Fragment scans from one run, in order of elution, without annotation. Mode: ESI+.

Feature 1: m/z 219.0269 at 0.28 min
77.987 42
104.110 65
113.989 65
115.028 71
120.082 61
131.004 93
145.048 72
147.035 57
149.025 55
150.970 54
158.067 59
159.015 80
161.026 70
161.984 54
165.064 83
171.010 36
174.018 16
177.003 68
180.938 61
191.039 78
192.017 72
200.046 90
200.103 70
203.056 62
203.098 62
217.109 45
219.026 100

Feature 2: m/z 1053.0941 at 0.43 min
133.059 10
138.052 53
215.135 34
254.068 42
308.025 62
453.964 49
474.338 8
538.544 34
557.905 36
578.038 36
613.036 65
640.986 49
654.974 34
657.972 39
663.000 44
720.566 42
763.542 38
769.327 20
789.993 35
830.684 39
851.264 36
860.107 27
877.099 40
885.121 53
901.281 17
917.395 46
919.047 38
921.999 100
922.996 17
923.025 27
972.107 31
974.124 26
993.896 42
1006.465 17
1007.507 15
1051.514 23

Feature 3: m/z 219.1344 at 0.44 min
101.058 13
111.013 21
122.035 16
126.953 18
132.102 40
143.066 19
160.103 25
165.007 19
173.129 24
174.066 23
175.099 19
176.125 22
183.099 23
201.138 30
202.147 5
217.103 85
217.151 25
219.131 100

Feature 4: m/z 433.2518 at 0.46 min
120.088 11
203.078 16
206.879 9
207.108 14
228.122 100
228.155 19
228.288 3
229.129 15
230.129 13
251.925 16
252.086 9
257.138 17
286.126 18
303.892 12
309.161 16
314.044 10
315.053 19
330.173 14
331.027 20
347.028 10
388.223 14
389.271 11
392.233 16
411.263 8
412.261 13
413.984 7
424.809 2
431.248 15

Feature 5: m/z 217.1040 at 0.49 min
113.024 42
118.833 40
125.061 48
132.101 38
142.053 33
146.974 55
149.113 27
170.976 45
173.114 67
173.131 46
174.129 60
174.991 40
177.989 14
200.002 42
201.155 48
217.107 100

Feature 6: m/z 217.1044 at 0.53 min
112.984 57
132.103 45
150.015 58
174.145 55
184.108 53
186.234 39
199.133 32
202.107 16
217.103 100

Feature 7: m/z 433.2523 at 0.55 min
103.127 2
109.030 18
155.131 7
223.779 7
226.078 18
228.119 100
228.213 7
228.908 7
229.129 18
229.155 34
230.135 21
230.181 18
271.145 20
315.096 22
328.205 22
330.093 16
331.313 21
358.360 9

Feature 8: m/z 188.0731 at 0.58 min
107.944 44
110.982 60
113.962 37
121.975 34
128.984 22
132.103 35
143.118 100
150.035 18
159.090 36
165.980 46
166.984 45
168.988 47
171.109 36

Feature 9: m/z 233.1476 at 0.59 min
121.956 34
147.155 8
174.087 41
181.080 47
182.037 42
187.145 30
187.216 27
188.055 45
189.168 34
189.946 31
195.109 41
202.121 52
215.133 32
231.015 19
231.080 100
231.154 40
231.162 37
231.198 41

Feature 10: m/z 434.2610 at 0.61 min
127.074 7
144.103 12
163.037 11
177.059 18
180.024 9
191.970 4
199.175 9
206.127 4
228.120 100
228.965 9
229.122 8
229.143 5
230.132 11
230.162 7
230.192 4
232.132 4
247.121 7
268.012 10
271.126 12
286.982 10
319.036 10
341.224 9
344.925 8
375.101 7
387.102 11
409.002 14
410.198 7
414.843 11
414.984 8

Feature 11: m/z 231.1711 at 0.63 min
99.971 36
116.075 48
119.009 64
123.063 50
128.956 66
139.055 70
146.044 51
147.114 48
156.978 44
158.962 53
160.907 52
161.961 47
167.079 56
170.087 62
188.121 14
190.970 73
205.103 59
209.052 14
210.996 19
215.150 51
228.938 31
229.120 100
229.151 57
231.171 57

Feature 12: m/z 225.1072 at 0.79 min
103.059 33
111.055 41
113.987 9
134.911 33
152.960 49
155.042 38
157.992 39
166.090 36
179.061 46
182.897 42
182.989 25
185.027 38
189.014 37
191.185 41
207.028 35
208.135 19
223.092 37
225.110 100

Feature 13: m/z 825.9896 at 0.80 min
98.883 12
370.180 71
507.762 100
537.875 50
567.307 71
614.500 81
651.336 35
694.055 60
711.925 83
714.467 94
747.084 85
752.146 65
759.763 42
824.146 50

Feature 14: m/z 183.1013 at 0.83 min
97.969 14
99.054 7
109.069 17
110.038 16
111.047 14
116.973 9
121.058 14
123.044 13
125.968 13
125.988 18
129.049 2
131.051 19
134.941 11
135.077 11
137.025 6
141.959 28
143.931 9
145.936 13
151.969 13
153.056 12
155.069 10
159.964 11
162.999 10
165.005 12
165.023 12
165.061 12
167.103 15
178.816 9
181.010 11
181.045 19
181.079 50
181.171 10
183.099 100

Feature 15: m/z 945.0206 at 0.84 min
209.101 77
241.970 10
244.093 94
323.030 63
340.075 42
442.751 65
455.841 92
457.257 69
459.135 85
501.873 77
546.940 100
575.390 92
707.802 65
769.018 58
775.051 67
817.953 42
822.764 63
836.918 67

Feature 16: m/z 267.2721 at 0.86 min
109.063 69
116.107 39
149.003 6
158.924 47
173.009 69
177.008 18
183.099 100
220.017 55
237.052 55
247.246 66
249.772 51
265.097 64
265.144 69
265.175 52

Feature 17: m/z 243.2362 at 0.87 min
99.050 56
109.113 54
110.103 73
119.857 100
128.970 85
140.986 90
159.004 58
159.072 60
161.044 94
163.076 65
172.983 85
198.098 79
200.971 77
201.180 71
241.101 71
241.132 38

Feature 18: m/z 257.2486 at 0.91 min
128.077 58
157.120 34
169.089 31
174.163 54
178.122 43
181.155 41
183.067 47
187.984 55
189.118 43
193.072 42
197.085 55
197.119 35
197.152 47
199.102 38
200.103 42
201.929 56
212.041 67
217.160 43
219.018 15
223.059 35
237.119 37
239.151 59
239.235 48
240.160 49
242.962 30
255.107 55
255.259 41
257.245 100

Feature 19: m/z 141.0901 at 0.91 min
99.955 67
114.093 82
121.969 100
122.969 76
125.098 85
125.966 71
137.893 85

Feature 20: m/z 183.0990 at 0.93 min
76.910 6
107.085 8
111.082 9
113.964 8
114.964 7
117.059 5
124.053 8
125.984 9
126.069 10
126.899 6
141.960 18
145.891 5
154.062 10
155.084 12
159.969 8
161.046 2
163.055 8
164.992 8
165.051 8
167.870 10
170.056 9
181.076 10
183.100 100

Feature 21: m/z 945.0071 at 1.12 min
215.195 9
251.148 100
378.141 9
596.878 63
691.891 61
699.103 78
721.966 37
751.868 59
761.792 31
800.330 28
802.488 83
830.970 81
849.871 44
856.620 50
908.759 48
921.994 57
925.968 13
926.871 33

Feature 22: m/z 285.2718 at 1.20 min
113.058 59
125.096 55
143.104 48
147.114 28
175.094 42
223.089 100
227.081 72
227.189 72
248.252 50
257.266 77
267.142 62
267.185 52
269.138 31
276.824 78
282.910 19
283.111 62
283.158 86
283.188 61

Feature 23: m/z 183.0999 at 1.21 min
75.021 8
91.057 26
95.935 23
97.970 18
113.058 16
124.050 15
127.018 18
136.874 18
141.957 25
152.031 14
153.006 6
155.034 13
156.141 15
165.084 15
165.087 14
165.098 20
167.105 13
169.053 17
181.075 19
183.100 100

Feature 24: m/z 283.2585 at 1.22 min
155.044 100
166.080 61
179.106 71
193.991 79
201.050 12
209.207 91
235.999 59
249.209 48
253.076 55
257.269 59
265.214 55
265.248 98
281.059 55
281.105 59

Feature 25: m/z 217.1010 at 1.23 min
127.081 39
174.997 39
187.169 5
197.961 31
199.136 35
209.072 34
217.104 100

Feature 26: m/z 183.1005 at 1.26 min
125.032 10
134.135 12
139.964 13
140.054 19
154.062 11
164.961 9
166.085 12
167.128 9
170.056 11
181.084 12
183.100 100

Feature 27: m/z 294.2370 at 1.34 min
116.897 27
142.120 29
154.094 31
158.906 29
160.132 100
180.898 31
183.096 50
183.115 12
213.108 25
222.100 28
234.921 14
236.100 5
249.049 19
258.026 29
278.160 12

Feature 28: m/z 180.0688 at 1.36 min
113.012 15
115.899 46
128.950 35
137.051 65
141.966 100
143.108 51
148.048 29

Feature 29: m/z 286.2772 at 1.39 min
140.117 60
141.087 73
181.160 67
183.105 53
195.115 72
205.128 78
205.197 75
217.175 83
224.104 100
227.885 67
243.225 82
244.239 63
251.072 70
257.256 63
260.005 60
269.202 67

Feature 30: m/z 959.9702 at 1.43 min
183.231 6
625.905 15
638.937 31
647.843 28
664.846 30
669.889 22
707.982 30
714.228 13
740.988 42
810.457 30
822.855 14
829.525 50
849.053 13
856.480 43
860.737 33
878.903 19
880.503 37
889.027 29
920.091 48
928.969 10
929.023 13
954.899 5
955.739 22
957.161 30
957.986 36
959.972 100

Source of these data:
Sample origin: Homo sapiens
MS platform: maXis
Study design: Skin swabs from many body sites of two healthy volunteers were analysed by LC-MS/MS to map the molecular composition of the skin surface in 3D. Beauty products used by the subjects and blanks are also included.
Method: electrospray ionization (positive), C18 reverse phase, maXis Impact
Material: skin swab
Extract: ethanol-water (1:1)
Clinical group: healthy
Title: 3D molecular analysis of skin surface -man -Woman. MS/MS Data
